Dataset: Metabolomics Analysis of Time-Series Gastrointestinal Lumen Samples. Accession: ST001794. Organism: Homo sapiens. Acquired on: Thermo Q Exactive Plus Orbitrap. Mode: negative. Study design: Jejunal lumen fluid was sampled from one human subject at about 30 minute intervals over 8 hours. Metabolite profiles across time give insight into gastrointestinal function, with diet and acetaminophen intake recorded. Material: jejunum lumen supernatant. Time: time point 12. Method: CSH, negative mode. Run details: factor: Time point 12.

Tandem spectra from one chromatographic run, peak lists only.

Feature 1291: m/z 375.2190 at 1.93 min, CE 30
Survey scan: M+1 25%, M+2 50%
mass:
279.232
Rel. Int.:
100

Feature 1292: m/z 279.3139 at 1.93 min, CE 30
mass:
279.139,279.232,279.304
Rel. Int.:
1,100,1

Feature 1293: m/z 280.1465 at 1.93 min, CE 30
mass:
70.057,70.062
Rel. Int.:
100,58

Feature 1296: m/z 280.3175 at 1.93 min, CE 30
mass:
70.057,70.062
Rel. Int.:
100,50

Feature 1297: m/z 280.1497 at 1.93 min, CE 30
mass:
70.057,70.062
Rel. Int.:
100,50

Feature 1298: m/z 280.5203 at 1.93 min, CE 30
mass:
70.057,70.062
Rel. Int.:
100,38

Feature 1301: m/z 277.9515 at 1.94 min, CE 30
mass:
78.423,108.483,112.390,142.492,164.770,187.289,199.537,202.386
Rel. Int.:
22,20,23,23,20,23,100,25

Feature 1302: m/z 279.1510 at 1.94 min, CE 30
mass:
279.158,279.232
Rel. Int.:
1,100

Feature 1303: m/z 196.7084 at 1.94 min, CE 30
mass:
85.664,192.134
Rel. Int.:
100,88

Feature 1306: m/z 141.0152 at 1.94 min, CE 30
mass:
72.101,120.613,126.243
Rel. Int.:
100,90,98

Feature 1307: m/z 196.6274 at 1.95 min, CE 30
mass:
77.358,87.804,99.232,176.779
Rel. Int.:
100,95,77,89

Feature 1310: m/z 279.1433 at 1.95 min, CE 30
mass:
279.160,279.232
Rel. Int.:
1,100

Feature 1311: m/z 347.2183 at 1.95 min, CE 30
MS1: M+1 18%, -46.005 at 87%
mass:
279.232,347.219
Rel. Int.:
100,19

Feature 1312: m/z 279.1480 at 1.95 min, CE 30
mass:
279.142,279.157,279.232,279.288,279.303
Rel. Int.:
1,1,100,1,1

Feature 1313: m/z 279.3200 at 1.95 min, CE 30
mass:
279.159,279.232,279.324
Rel. Int.:
1,100,1

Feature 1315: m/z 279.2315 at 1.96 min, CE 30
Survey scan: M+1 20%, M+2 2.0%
mass:
279.156,279.232
Rel. Int.:
1,100

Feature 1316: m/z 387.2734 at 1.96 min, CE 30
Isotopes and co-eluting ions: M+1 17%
mass:
70.668,78.695,85.242,114.292,123.199,137.704,159.048,198.069,304.217
Rel. Int.:
19,19,19,20,21,21,22,100,25

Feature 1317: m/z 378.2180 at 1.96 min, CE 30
mass:
279.232,280.235
Rel. Int.:
35,100

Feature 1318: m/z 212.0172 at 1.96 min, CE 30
mass:
92.049,134.026,136.042,141.000,146.096,148.111,156.011
Rel. Int.:
27,6,22,32,46,100,22

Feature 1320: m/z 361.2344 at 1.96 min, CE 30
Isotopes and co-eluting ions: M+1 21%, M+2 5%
mass:
279.232,361.235
Rel. Int.:
100,15

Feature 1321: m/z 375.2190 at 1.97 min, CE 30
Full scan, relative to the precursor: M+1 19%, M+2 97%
mass:
279.232
Rel. Int.:
100

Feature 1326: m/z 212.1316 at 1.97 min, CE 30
mass:
92.049,134.026,136.042,141.000,146.096,148.111,156.011
Rel. Int.:
31,5,24,31,48,100,21

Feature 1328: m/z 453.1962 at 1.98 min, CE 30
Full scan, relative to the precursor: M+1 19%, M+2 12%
mass:
154.946,172.956,203.115,279.231
Rel. Int.:
80,100,2,23

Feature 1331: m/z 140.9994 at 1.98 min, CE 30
mass:
91.482,106.853
Rel. Int.:
98,100

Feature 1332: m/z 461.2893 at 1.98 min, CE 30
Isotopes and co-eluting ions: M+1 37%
mass:
88.650,129.893
Rel. Int.:
80,100

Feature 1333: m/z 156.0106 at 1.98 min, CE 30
mass:
78.972,79.979,90.092,92.049,156.011
Rel. Int.:
2,4,1,51,100

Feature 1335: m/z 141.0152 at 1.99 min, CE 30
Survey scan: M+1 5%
mass:
73.551,80.845,92.347,92.662,97.096,98.180,105.771,134.330,136.949,141.018
Rel. Int.:
75,74,72,70,78,75,79,73,84,100

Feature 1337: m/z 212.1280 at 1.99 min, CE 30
mass:
92.049,136.042,141.000,146.096,148.111,156.011
Rel. Int.:
33,23,35,48,100,22

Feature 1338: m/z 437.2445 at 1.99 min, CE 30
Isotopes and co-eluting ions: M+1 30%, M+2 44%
mass:
76.921,88.073,112.892,129.130,274.848,279.230,328.965,336.856,354.865,367.173,395.203
Rel. Int.:
24,27,23,26,29,42,25,27,100,26,30

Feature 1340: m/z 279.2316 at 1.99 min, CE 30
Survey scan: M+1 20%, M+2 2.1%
mass:
196.639,279.232
Rel. Int.:
3,100
